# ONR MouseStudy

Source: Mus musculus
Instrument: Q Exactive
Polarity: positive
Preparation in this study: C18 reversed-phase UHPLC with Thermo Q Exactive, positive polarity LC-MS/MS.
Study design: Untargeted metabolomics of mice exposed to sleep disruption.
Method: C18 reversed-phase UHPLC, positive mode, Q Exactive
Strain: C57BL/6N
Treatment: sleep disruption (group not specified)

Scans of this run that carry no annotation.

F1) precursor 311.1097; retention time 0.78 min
{"mass_to_charge": [311.1096, 280.1174, 257.0984, 205.0502, 197.0457, 157.0490, 127.0384, 121.0289, 115.0391, 97.0285, 85.1011, 85.0285, 81.0701, 71.0856],
 "i": [100, 6, 6, 6, 7, 8, 6, 11, 10, 9, 6, 9, 10, 5]}

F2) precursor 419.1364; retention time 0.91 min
{"mass_to_charge": [236.0607, 235.0576, 208.0658, 207.0627, 140.0682, 71.0857],
 "i": [8, 100, 3, 66, 71, 3]}

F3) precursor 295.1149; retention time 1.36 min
{"mass_to_charge": [295.1149, 277.1045, 277.0715, 271.2626, 251.0898, 223.0979, 157.0502, 145.0501, 123.0799, 97.0282, 96.0445, 85.0287, 69.0340, 67.0548],
 "i": [100, 5, 3, 2, 4, 4, 3, 3, 3, 3, 2, 2, 3, 2]}

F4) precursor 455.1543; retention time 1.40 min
{"mass_to_charge": [455.1525, 445.9719, 407.2484, 171.8405, 140.0679, 116.0396, 50.0393],
 "i": [100, 6, 5, 6, 62, 6, 4]}

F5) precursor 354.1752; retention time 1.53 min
{"mass_to_charge": [263.0536, 250.0808, 231.0424, 140.0683, 139.0386, 121.1007, 121.0282, 111.0440, 107.0493, 53.9359],
 "i": [22, 100, 23, 25, 21, 20, 23, 19, 87, 18]}

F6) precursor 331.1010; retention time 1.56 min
{"mass_to_charge": [331.1009, 300.0778, 299.1039, 299.0734, 295.0800, 288.8109, 271.0787, 239.0536, 193.0869, 179.0701, 121.0647, 107.0489, 97.0288, 93.0702],
 "i": [100, 15, 5, 94, 4, 4, 4, 4, 4, 4, 4, 4, 3, 3]}

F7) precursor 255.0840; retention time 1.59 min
{"mass_to_charge": [255.0841, 239.0913, 237.0755, 232.9285, 191.0702, 169.0690, 168.0656, 147.0442, 123.0679, 113.0597, 96.0442, 95.0365, 89.0597, 84.9599],
 "i": [65, 6, 6, 8, 5, 13, 100, 5, 8, 6, 9, 7, 5, 5]}

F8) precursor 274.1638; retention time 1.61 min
{"mass_to_charge": [257.1016, 239.0917, 232.9281, 221.0805, 193.0860, 180.0734, 179.0703, 151.0390, 149.0599, 147.0802, 136.1121, 121.0646, 111.0439, 99.0439],
 "i": [12, 24, 14, 11, 20, 10, 100, 74, 21, 11, 10, 11, 12, 10]}

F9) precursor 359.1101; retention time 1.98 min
{"mass_to_charge": [359.1103, 162.0290, 137.0600, 125.0233, 108.0525, 107.0491],
 "i": [100, 23, 8, 2, 5, 71]}

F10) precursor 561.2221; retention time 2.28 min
{"mass_to_charge": [388.1364, 387.1330, 249.0645, 232.0575, 231.0542, 213.0433],
 "i": [17, 94, 34, 8, 100, 19]}

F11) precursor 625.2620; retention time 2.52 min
{"mass_to_charge": [444.1723, 443.1680, 249.1120, 206.0874, 205.0836],
 "i": [10, 33, 4, 11, 100]}

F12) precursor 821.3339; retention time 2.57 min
{"mass_to_charge": [442.1534, 441.1518, 402.1601, 401.1569, 400.1454, 399.1418, 204.0758],
 "i": [5, 5, 22, 100, 12, 15, 4]}

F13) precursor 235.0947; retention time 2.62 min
{"mass_to_charge": [235.0943, 217.0863, 190.0944, 189.0910, 189.0427, 188.0809, 187.0755, 176.0795, 175.0754, 174.0677, 157.0648, 137.0599, 129.0700, 56.9653],
 "i": [100, 6, 2, 17, 3, 2, 8, 2, 17, 4, 9, 4, 6, 3]}

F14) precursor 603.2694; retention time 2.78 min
{"mass_to_charge": [416.1674, 415.1641, 264.0834, 263.0800, 246.0730, 245.0696, 227.0590],
 "i": [19, 96, 4, 43, 9, 100, 22]}

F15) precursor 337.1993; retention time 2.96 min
{"mass_to_charge": [337.1978, 319.1889, 319.1523, 301.1777, 276.1954, 273.1470, 255.1384, 159.1170, 145.1011, 107.0854, 105.0700, 95.0856, 85.0650, 81.0701],
 "i": [100, 5, 3, 3, 6, 4, 3, 3, 3, 4, 3, 4, 5, 4]}

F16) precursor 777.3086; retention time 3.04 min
{"mass_to_charge": [777.3084, 429.1546, 428.1799, 398.1686, 397.1617, 356.1238, 234.0862, 204.0767, 176.0405, 175.0367, 167.0706, 160.0456, 159.0418, 137.0592],
 "i": [26, 5, 4, 4, 21, 5, 4, 5, 5, 52, 6, 6, 100, 8]}

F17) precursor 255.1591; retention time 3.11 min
{"mass_to_charge": [237.1478, 219.1378, 219.1023, 195.1378, 181.1223, 169.0860, 109.1011, 107.0855, 99.0804, 95.0855, 93.0699, 81.0701, 79.0545, 67.0546],
 "i": [100, 78, 76, 69, 62, 89, 62, 96, 64, 89, 73, 74, 58, 62]}

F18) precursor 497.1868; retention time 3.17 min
{"mass_to_charge": [433.1645, 401.1391, 315.0854, 311.0906, 302.0753, 283.0962, 277.0854, 184.0733, 177.0546, 161.0596, 149.0598, 140.0681, 138.0633, 137.0597],
 "i": [28, 7, 11, 28, 24, 9, 10, 12, 48, 9, 16, 12, 8, 100]}

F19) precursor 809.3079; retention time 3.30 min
{"mass_to_charge": [613.2264, 417.1548, 387.1443, 385.1284, 357.1342, 235.0957, 233.0811, 205.0863, 181.0497, 173.0599, 168.0737, 167.0704, 147.0443, 137.0597],
 "i": [16, 8, 25, 14, 10, 11, 12, 9, 46, 27, 9, 100, 7, 37]}

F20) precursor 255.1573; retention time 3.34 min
{"mass_to_charge": [255.1564, 135.1168, 113.0598, 107.0856, 99.0805, 97.0649, 95.0856, 93.0700, 87.0443, 81.0701, 79.0545, 71.0494, 69.0702, 67.0546],
 "i": [79, 100, 38, 92, 47, 48, 48, 55, 45, 91, 54, 46, 39, 53]}

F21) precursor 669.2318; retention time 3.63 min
{"mass_to_charge": [532.2054, 531.2014, 381.1345, 366.1458, 351.1220, 349.1985, 349.1073, 321.1112, 317.2109, 140.0681, 137.0596, 133.0284, 131.0489, 121.0284],
 "i": [16, 46, 21, 18, 19, 15, 22, 13, 11, 67, 20, 37, 12, 100]}

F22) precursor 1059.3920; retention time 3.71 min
{"mass_to_charge": [679.2343, 649.2260, 429.1525, 415.1382, 249.0730, 232.0710, 218.0556, 207.0648, 206.0505, 205.0473, 181.0495, 175.0366, 167.0703, 137.0597],
 "i": [4, 11, 19, 20, 9, 13, 16, 16, 10, 100, 4, 48, 12, 12]}

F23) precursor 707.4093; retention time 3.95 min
{"mass_to_charge": [376.2181, 375.2146, 374.2022, 373.1987, 357.2033, 356.1916, 355.1882, 338.1804, 337.1772, 297.1839],
 "i": [19, 100, 25, 26, 15, 13, 20, 7, 11, 4]}

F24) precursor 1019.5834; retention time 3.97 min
{"mass_to_charge": [356.1915, 355.1882, 338.1803, 337.1772],
 "i": [18, 100, 9, 45]}

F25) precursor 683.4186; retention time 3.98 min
{"mass_to_charge": [354.1761, 353.2293, 353.1727, 352.2177, 351.2144, 350.2020, 349.1988, 331.1897, 317.2103, 315.1948, 313.1792, 299.1975, 298.1876, 297.1842],
 "i": [10, 15, 48, 20, 100, 12, 18, 8, 19, 13, 6, 10, 13, 25]}

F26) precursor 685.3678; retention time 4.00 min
{"mass_to_charge": [356.2479, 356.1913, 355.2448, 355.1873, 354.2319, 354.1759, 353.2291, 353.1728, 351.2140, 338.1805, 337.1770],
 "i": [4, 21, 21, 100, 8, 70, 15, 72, 5, 12, 57]}

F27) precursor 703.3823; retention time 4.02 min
{"mass_to_charge": [374.2021, 373.1986, 372.1860, 371.1827, 369.2253, 356.1916, 355.2446, 355.1879, 354.2335, 354.1762, 353.2299, 353.1728, 352.2179, 351.2144],
 "i": [20, 100, 9, 12, 5, 4, 6, 19, 5, 5, 18, 14, 3, 6]}

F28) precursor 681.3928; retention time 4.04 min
{"mass_to_charge": [355.1880, 354.2332, 353.2297, 353.1743, 352.2178, 351.2146, 350.2021, 349.1990],
 "i": [4, 14, 66, 5, 37, 100, 10, 25]}

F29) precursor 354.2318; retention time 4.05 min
{"mass_to_charge": [354.2333, 319.1906, 291.1944, 273.1842, 149.0961, 133.1016, 121.1010, 119.0856, 109.1013, 107.0855, 95.0856, 93.0700, 81.0701, 67.0545],
 "i": [100, 5, 5, 5, 8, 5, 6, 7, 6, 6, 10, 6, 8, 7]}

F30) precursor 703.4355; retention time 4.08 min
{"mass_to_charge": [376.2183, 375.2147, 374.2023, 373.1987, 357.2031, 356.1911, 355.1888, 354.2336, 353.2300, 352.2181, 351.2147, 350.2010, 349.1995, 335.2188],
 "i": [18, 100, 23, 45, 10, 5, 9, 14, 65, 25, 71, 5, 9, 6]}

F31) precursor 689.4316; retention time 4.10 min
{"mass_to_charge": [373.1987, 362.2026, 361.1990, 357.2041, 355.1883, 354.2331, 353.2301, 352.2178, 351.2146, 349.1986, 339.1935],
 "i": [4, 7, 37, 7, 5, 6, 12, 20, 100, 5, 7]}

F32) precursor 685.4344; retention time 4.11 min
{"mass_to_charge": [373.1983, 357.2042, 355.1875, 354.2328, 353.2295, 352.2178, 351.2145, 349.1986, 339.1931, 335.2194, 321.2059, 211.1327],
 "i": [6, 12, 4, 8, 30, 33, 100, 6, 14, 4, 5, 5]}

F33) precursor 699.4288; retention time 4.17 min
{"mass_to_charge": [388.2102, 387.2057, 373.1989, 371.1828, 370.1977, 369.1941, 354.2338, 353.2301, 352.2201, 351.2164, 350.2014, 349.1986, 229.0747, 173.1175],
 "i": [11, 56, 15, 25, 18, 100, 11, 45, 11, 63, 11, 30, 16, 11]}

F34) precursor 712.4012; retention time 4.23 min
{"mass_to_charge": [379.2462, 365.1943, 353.2297, 349.1969, 348.1871, 347.1854, 332.1932, 331.1901, 314.1833, 313.1791, 298.1877, 297.1843, 285.1845, 251.1794],
 "i": [7, 11, 19, 10, 21, 46, 18, 100, 7, 32, 17, 76, 23, 11]}

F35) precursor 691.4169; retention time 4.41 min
{"mass_to_charge": [360.2227, 359.2194, 358.2074, 357.2036, 356.1916, 355.2406, 355.1882, 354.2322, 353.2302, 341.2086, 337.1727, 323.1976, 319.2259, 273.2211],
 "i": [21, 100, 3, 14, 17, 4, 77, 3, 4, 10, 3, 11, 8, 3]}

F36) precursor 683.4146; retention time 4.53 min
{"mass_to_charge": [374.2001, 373.1984, 357.2044, 355.1873, 352.2181, 351.2146, 350.2026, 349.2013, 337.1768, 335.2189, 334.2066, 333.2036, 315.1950, 105.0335],
 "i": [7, 34, 7, 21, 18, 100, 7, 22, 5, 9, 18, 73, 12, 6]}

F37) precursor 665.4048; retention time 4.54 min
{"mass_to_charge": [356.1915, 355.1879, 351.2157, 337.1765, 335.2204, 334.2069, 333.2036, 331.1874, 315.1952, 227.1269, 95.0855],
 "i": [8, 43, 8, 9, 4, 19, 100, 5, 5, 4, 4]}

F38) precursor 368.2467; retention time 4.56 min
{"mass_to_charge": [333.2058, 287.1999, 281.1357, 277.2158, 147.1167, 133.1012, 119.0856, 109.1012, 107.0856, 95.0856, 93.0700, 81.0701, 67.0546, 59.0609],
 "i": [95, 53, 75, 83, 49, 57, 50, 85, 75, 76, 72, 86, 62, 100]}

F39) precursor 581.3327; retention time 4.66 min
{"mass_to_charge": [581.3306, 333.2067, 140.0680, 133.1013, 125.0961, 121.1013, 119.0855, 109.1014, 107.0856, 97.1011, 95.0856, 93.0701, 83.0857, 81.0699],
 "i": [100, 22, 22, 24, 28, 21, 22, 25, 30, 22, 39, 20, 20, 23]}

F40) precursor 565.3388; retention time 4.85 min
{"mass_to_charge": [565.3378, 335.2183, 333.2052, 331.1903, 315.1943, 253.1045, 189.1120, 125.0960, 109.1010, 107.0856, 97.1012, 95.0855, 93.0699, 81.0700],
 "i": [100, 40, 40, 30, 41, 34, 25, 36, 37, 30, 28, 35, 27, 28]}

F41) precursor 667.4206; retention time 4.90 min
{"mass_to_charge": [355.1874, 336.2223, 335.2189, 333.2040, 293.2111],
 "i": [13, 19, 100, 3, 4]}

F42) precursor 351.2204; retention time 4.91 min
{"mass_to_charge": [333.2047, 287.1998, 271.2051, 259.2051, 253.1947, 241.1949, 147.1167, 133.1011, 119.0855, 107.0855, 99.0804, 95.0854, 81.0700, 71.0858],
 "i": [72, 78, 100, 96, 64, 74, 72, 79, 70, 74, 92, 79, 75, 100]}

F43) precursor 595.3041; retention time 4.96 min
{"mass_to_charge": [595.3066, 299.1994, 227.1268, 195.0995, 149.0963, 125.0960, 109.1012, 107.0855, 97.1011, 95.0854, 93.0699, 83.0856, 81.0700, 67.0546],
 "i": [100, 21, 21, 22, 18, 29, 25, 18, 19, 30, 21, 19, 26, 20]}

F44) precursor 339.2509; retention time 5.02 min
{"mass_to_charge": [339.2496, 322.1854, 321.1820, 253.1951],
 "i": [4, 26, 100, 3]}

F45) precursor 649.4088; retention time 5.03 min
{"mass_to_charge": [339.1930, 334.2063, 333.2030, 331.1877, 321.1819, 317.2106, 315.1947, 299.1997, 281.1893, 253.1947, 211.1480, 187.1115, 159.1167, 155.0853],
 "i": [8, 11, 55, 4, 12, 5, 14, 100, 5, 68, 17, 5, 7, 4]}

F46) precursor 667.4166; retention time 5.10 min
{"mass_to_charge": [353.2300, 317.2098, 315.1949, 299.1994, 187.1117, 149.0962, 133.1010, 119.0856, 109.1010, 107.0854, 95.0854, 93.0699, 81.0700, 67.0546],
 "i": [93, 55, 100, 52, 65, 52, 61, 46, 69, 58, 81, 51, 62, 50]}

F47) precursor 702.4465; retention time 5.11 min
{"mass_to_charge": [317.2099, 315.1947, 299.2001, 293.2102, 253.1950, 187.1117, 133.1013, 125.0960, 109.1012, 107.0855, 95.0854, 93.0699, 81.0700, 67.0546],
 "i": [97, 94, 85, 87, 70, 79, 66, 76, 100, 77, 92, 60, 80, 62]}

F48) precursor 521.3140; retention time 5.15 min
{"mass_to_charge": [315.1953, 269.1896, 250.1173, 195.0996, 133.1011, 125.0961, 121.1011, 109.1012, 107.0855, 95.0855, 93.0699, 83.0856, 81.0700, 67.0546],
 "i": [51, 64, 67, 51, 56, 70, 55, 90, 89, 100, 72, 49, 72, 61]}
